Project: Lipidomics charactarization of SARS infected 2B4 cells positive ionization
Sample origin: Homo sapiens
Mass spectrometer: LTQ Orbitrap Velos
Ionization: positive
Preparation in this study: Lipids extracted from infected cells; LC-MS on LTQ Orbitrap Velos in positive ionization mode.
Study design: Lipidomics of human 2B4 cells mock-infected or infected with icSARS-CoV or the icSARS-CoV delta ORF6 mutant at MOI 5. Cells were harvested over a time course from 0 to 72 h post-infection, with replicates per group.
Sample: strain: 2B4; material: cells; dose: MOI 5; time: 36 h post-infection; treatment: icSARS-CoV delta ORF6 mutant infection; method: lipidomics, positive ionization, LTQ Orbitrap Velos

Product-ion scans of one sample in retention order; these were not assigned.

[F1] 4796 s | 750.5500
184.050, 4.8
359.277, 11.2
361.322, 15.1
364.216, 100.0
365.221, 10.0
366.283, 3.9
386.279, 6.2
387.252, 37.1
390.254, 79.7
392.326, 30.6
493.415, 2.2
510.425, 3.0
591.520, 3.5
609.640, 15.1
626.569, 7.6
707.562, 10.1
732.569, 42.7
733.513, 4.0

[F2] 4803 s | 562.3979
237.156, 9.2
241.306, 7.5
279.286, 10.2
280.343, 37.3
311.327, 9.6
326.367, 6.4
336.315, 7.1
366.378, 10.8
439.343, 12.5
441.034, 6.8
464.533, 8.4
475.185, 27.2
498.670, 8.1
504.179, 7.2
540.216, 10.8
544.456, 100.0
545.394, 60.2
553.300, 16.0

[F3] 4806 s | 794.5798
184.008, 51.9
457.361, 5.7
459.302, 3.9
495.511, 12.5
509.562, 4.3
521.531, 30.4
523.570, 51.2
535.615, 16.6
537.598, 10.6
549.598, 27.7
551.506, 7.5
577.547, 3.8
614.751, 5.9
632.686, 4.2
653.595, 100.0
735.641, 29.5
776.561, 8.3
777.593, 10.0

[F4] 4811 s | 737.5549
184.126, 20.4
184.975, 9.4
263.308, 100.0
280.264, 14.3
339.386, 12.9
379.378, 11.0
475.346, 26.1
519.306, 11.2
583.643, 11.5
595.600, 9.0
611.397, 16.6
613.496, 35.3
614.489, 15.7
639.608, 15.9
663.543, 31.3
679.622, 9.1
719.606, 32.2
720.545, 8.6

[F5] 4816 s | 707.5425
184.029, 100.0
185.107, 13.0
186.192, 4.0
525.525, 2.5
561.385, 4.7
581.333, 6.9
583.660, 10.6
592.382, 3.7
620.395, 2.5
621.622, 2.1
622.338, 2.0
625.910, 2.1
647.553, 2.6
651.639, 4.2
666.517, 2.2
689.759, 12.5
690.555, 2.0
698.797, 3.1

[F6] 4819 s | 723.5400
249.196, 8.4
359.225, 8.0
360.347, 5.5
364.410, 7.2
365.274, 14.5
471.324, 3.9
577.610, 3.7
597.411, 9.3
599.508, 100.0
600.358, 4.7
608.377, 5.7
625.614, 6.3
647.565, 4.2
663.455, 4.7
664.507, 11.4
681.588, 6.6
705.768, 12.6
706.521, 19.6

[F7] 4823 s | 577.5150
123.122, 2.7
135.107, 3.3
136.963, 2.3
149.113, 3.2
151.126, 3.9
163.168, 2.5
165.118, 3.2
237.248, 4.0
239.212, 20.8
247.215, 10.7
265.183, 44.2
266.330, 2.7
303.354, 2.3
313.225, 2.9
321.227, 11.8
503.472, 7.4
569.067, 6.0
577.508, 100.0

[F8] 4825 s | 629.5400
159.166, 3.7
160.933, 2.1
175.138, 2.1
189.195, 3.4
201.205, 2.7
203.244, 2.9
204.188, 2.5
205.185, 2.4
267.314, 6.1
271.215, 9.6
289.225, 9.7
341.291, 100.0
342.306, 41.0
343.372, 29.4
345.322, 22.8
346.295, 3.1
555.680, 3.8
611.624, 3.3

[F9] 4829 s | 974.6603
302.980, 35.5
519.453, 25.1
577.716, 26.6
627.577, 49.6
629.612, 14.8
641.718, 13.2
655.616, 100.0
686.560, 15.7
692.861, 18.8
702.037, 14.0
704.688, 58.1
716.275, 19.1
789.313, 14.5
892.782, 29.9
913.081, 20.1
956.981, 61.4
957.898, 22.7
965.343, 33.2

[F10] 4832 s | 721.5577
184.096, 76.8
185.047, 18.7
284.337, 3.5
437.500, 7.1
469.286, 10.3
483.503, 6.0
580.528, 10.9
592.468, 3.6
595.384, 100.0
596.603, 8.7
597.617, 28.5
606.338, 63.4
623.774, 4.8
661.529, 34.6
662.191, 3.9
703.466, 18.8
704.592, 40.1
712.784, 5.0

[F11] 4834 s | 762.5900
183.994, 100.0
185.024, 18.8
186.016, 11.5
378.406, 3.1
385.358, 2.7
496.418, 1.6
504.822, 2.0
506.448, 1.4
520.695, 1.9
524.443, 1.3
577.575, 23.3
621.593, 4.6
702.909, 1.2
719.547, 2.3
727.866, 1.4
729.500, 1.2
745.675, 2.0
754.489, 1.9

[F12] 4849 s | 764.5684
184.098, 18.0
184.956, 10.6
186.077, 5.9
283.246, 6.9
378.436, 19.1
387.312, 11.1
404.299, 8.1
437.402, 5.7
493.527, 17.0
519.690, 8.7
579.708, 9.3
623.565, 100.0
704.561, 5.2
705.589, 16.8
729.471, 5.3
734.690, 5.5
746.774, 54.0
747.701, 11.4

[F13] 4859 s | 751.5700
360.320, 18.9
361.263, 26.9
362.286, 11.5
364.321, 100.0
365.359, 57.2
387.261, 28.9
388.242, 44.9
390.330, 46.1
391.263, 38.6
392.306, 16.7
405.419, 12.7
610.576, 20.0
627.654, 25.2
708.514, 15.0
709.743, 14.6
715.668, 9.3
733.718, 68.9
734.582, 9.1

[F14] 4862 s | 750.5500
266.302, 4.6
294.311, 3.9
359.431, 13.5
361.365, 18.3
364.284, 100.0
365.972, 5.7
387.307, 61.3
390.248, 82.7
392.284, 26.5
412.379, 3.4
493.382, 8.0
540.487, 3.9
609.547, 21.4
626.613, 4.2
688.798, 5.3
690.659, 3.9
707.625, 11.9
732.580, 51.0

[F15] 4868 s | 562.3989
227.162, 11.9
255.262, 15.4
264.194, 14.5
265.184, 19.1
317.087, 18.9
324.357, 20.2
364.290, 16.5
380.291, 12.6
427.273, 15.4
502.374, 26.3
507.072, 17.8
509.730, 14.7
526.322, 25.8
534.958, 12.1
539.640, 17.5
544.490, 100.0
545.366, 47.7
554.020, 23.1

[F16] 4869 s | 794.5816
184.044, 74.6
457.322, 15.2
459.312, 10.5
495.543, 21.5
507.691, 6.1
509.585, 13.5
521.502, 34.1
523.483, 72.9
524.195, 6.6
535.580, 14.3
537.455, 7.8
549.537, 35.4
551.581, 12.5
614.622, 14.9
653.601, 100.0
735.617, 57.6
776.668, 16.2
777.728, 16.6

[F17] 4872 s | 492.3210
237.173, 2.7
364.422, 3.1
391.327, 2.0
398.253, 2.1
403.920, 2.0
417.189, 2.1
419.668, 3.3
425.419, 3.8
432.111, 3.8
435.259, 2.2
436.288, 15.9
443.321, 4.0
450.192, 4.3
470.087, 1.8
474.426, 26.9
475.341, 100.0
476.480, 3.2
483.837, 15.6

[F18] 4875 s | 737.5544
263.282, 100.0
284.844, 9.0
475.177, 20.9
519.399, 8.8
520.371, 11.6
527.805, 9.3
572.352, 8.4
591.725, 15.5
596.450, 11.8
597.788, 11.3
601.629, 20.9
613.638, 22.7
625.690, 8.7
663.531, 35.5
679.071, 8.6
693.092, 10.1
701.373, 8.3
719.235, 10.6

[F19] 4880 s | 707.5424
184.079, 100.0
185.129, 18.3
323.396, 2.7
411.412, 2.3
553.552, 2.8
566.622, 7.7
580.533, 3.6
581.406, 4.7
583.580, 7.2
592.542, 9.9
595.505, 4.2
606.455, 4.8
647.525, 4.9
648.415, 2.6
665.389, 2.5
674.863, 3.6
684.257, 2.3
689.759, 7.7

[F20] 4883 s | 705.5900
184.007, 100.0
185.130, 8.7
186.039, 1.1
338.780, 1.2
365.255, 1.1
366.391, 1.7
393.326, 1.9
453.235, 2.2
463.410, 1.1
540.409, 1.3
564.601, 1.0
579.329, 25.7
580.478, 2.4
581.519, 1.1
620.425, 1.5
645.844, 2.0
687.774, 10.5
688.739, 1.0

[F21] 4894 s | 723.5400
184.140, 8.5
269.712, 4.9
360.308, 9.6
364.289, 20.7
365.291, 19.7
397.203, 3.5
467.489, 4.3
540.696, 3.6
577.659, 16.1
597.333, 12.2
599.574, 100.0
600.498, 5.3
625.554, 6.0
663.389, 4.0
664.518, 26.4
667.448, 6.1
705.716, 28.6
706.630, 30.4

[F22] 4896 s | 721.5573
184.081, 81.2
185.018, 15.3
461.399, 5.3
469.257, 8.1
496.350, 3.8
580.741, 7.6
594.493, 7.9
595.378, 100.0
596.621, 4.8
597.444, 33.9
606.446, 46.9
623.609, 3.8
661.436, 33.5
685.400, 3.5
696.256, 3.8
703.563, 11.5
704.417, 38.1
713.277, 9.3

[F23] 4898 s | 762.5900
184.014, 100.0
185.063, 19.6
186.066, 7.2
378.341, 3.3
385.400, 3.1
505.452, 2.1
506.350, 2.5
577.523, 18.8
621.709, 6.0
632.334, 1.1
702.783, 1.7
721.205, 1.5
744.631, 5.8
745.610, 2.4

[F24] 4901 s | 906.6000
265.103, 6.4
551.540, 8.7
578.624, 16.5
579.746, 10.5
604.579, 28.3
605.621, 100.0
606.693, 31.8
607.686, 87.0
608.376, 10.4
633.682, 17.3
646.498, 18.1
661.775, 13.2
663.581, 7.9
775.700, 11.5
821.532, 62.3
846.612, 7.4
889.826, 23.2
891.475, 9.5

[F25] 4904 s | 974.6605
341.228, 22.2
540.639, 41.1
605.257, 24.0
627.761, 100.0
632.775, 16.1
644.988, 35.0
646.843, 19.5
654.654, 45.8
655.586, 77.9
687.665, 29.7
689.957, 17.0
701.794, 54.6
703.568, 20.9
789.292, 65.2
843.542, 58.4
914.566, 25.5
932.581, 58.7
957.731, 28.6

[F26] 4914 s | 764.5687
184.123, 11.2
186.036, 3.5
378.331, 10.9
387.324, 8.9
493.528, 21.0
498.409, 3.8
521.496, 12.1
549.583, 4.9
579.640, 13.1
605.819, 6.6
613.047, 4.5
623.606, 100.0
705.145, 10.0
705.814, 6.9
721.444, 6.5
745.301, 4.3
746.671, 22.2
747.697, 8.5

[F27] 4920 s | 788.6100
184.030, 100.0
185.068, 5.4
186.076, 1.7
313.258, 1.4
522.477, 1.4
524.529, 1.8
603.624, 25.4
630.140, 1.2
647.662, 7.8
652.647, 1.2
728.470, 1.2
729.704, 2.9
730.579, 1.8
745.632, 2.3
746.603, 2.5
770.808, 2.3
771.665, 4.0
772.580, 1.4

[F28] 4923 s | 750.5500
292.354, 2.6
359.270, 10.5
361.275, 25.3
364.247, 100.0
365.253, 4.4
387.229, 31.9
390.290, 67.8
391.273, 2.3
392.304, 27.0
607.485, 2.0
609.605, 16.0
626.663, 8.2
707.698, 7.9
710.795, 1.9
732.629, 42.5
733.560, 4.2
741.502, 2.3
747.236, 2.1

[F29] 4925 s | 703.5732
184.032, 100.0
185.109, 1.8
339.306, 4.8
340.369, 6.9
364.381, 10.4
365.220, 13.3
447.409, 1.7
463.297, 1.8
554.086, 1.4
569.266, 1.5
579.425, 1.3
596.635, 1.4
605.579, 4.7
643.499, 1.5
684.654, 2.4
685.606, 19.9
686.568, 2.7
695.128, 3.4

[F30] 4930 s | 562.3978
219.139, 14.0
255.178, 18.6
266.169, 16.0
309.124, 16.5
326.203, 21.3
419.447, 14.2
448.717, 14.8
476.326, 24.8
485.587, 14.3
507.417, 16.1
518.579, 20.3
520.687, 14.0
526.571, 25.4
528.452, 18.5
532.332, 15.5
544.606, 100.0
545.417, 26.5
554.092, 14.7
